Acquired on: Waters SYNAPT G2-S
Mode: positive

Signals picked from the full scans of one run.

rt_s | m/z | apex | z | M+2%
212 | 152.049 | 1.3e2 | - | -
212 | 429.219 | 1.2e2 | - | -
212 | 173.922 | 1.0e2 | - | -
212 | 142.985 | 7.5e1 | - | -
212 | 413.244 | 1.7e2 | - | -
212 | 177.118 | 1.2e2 | - | -
212 | 177.940 | 9.5e1 | - | -
213 | 108.957 | 2.2e2 | - | -
213 | 272.867 | 1.4e2 | - | -
213 | 202.886 | 1.2e2 | - | -
213 | 197.884 | 6.0e1 | - | -
214 | 120.005 | 2.6e2 | - | -
214 | 114.968 | 1.2e2 | - | -
214 | 109.964 | 1.0e2 | - | -
215 | 191.933 | 4.0e2 | - | -
215 | 268.897 | 3.1e2 | - | -
215 | 208.934 | 2.8e2 | - | -
216 | 187.915 | 2.4e2 | - | -
216 | 170.090 | 1.9e2 | - | -
216 | 131.075 | 1.0e2 | - | -
217 | 214.908 | 3.2e2 | - | -
217 | 219.047 | 1.9e2 | - | -
217 | 101.961 | 1.3e2 | - | -
217 | 199.172 | 1.3e2 | - | -
217 | 116.926 | 7.1e1 | - | -
217 | 117.930 | 3.7e2 | - | -
217 | 156.035 | 2.8e2 | - | -
217 | 217.095 | 2.0e2 | - | -
217 | 301.059 | 1.2e2 | - | -
217 | 597.651 | 1.1e2 | - | -
217 | 124.951 | 1.1e2 | - | -
218 | 230.880 | 4.9e2 | - | -
218 | 145.924 | 2.0e2 | - | -
218 | 181.975 | 2.0e2 | - | -
218 | 181.978 | 1.6e2 | - | -
218 | 140.061 | 1.4e2 | - | -
218 | 152.049 | 1.0e2 | - | -
219 | 149.017 | 2.1e2 | - | -
220 | 168.946 | 2.3e2 | - | -
220 | 201.879 | 2.1e2 | - | -
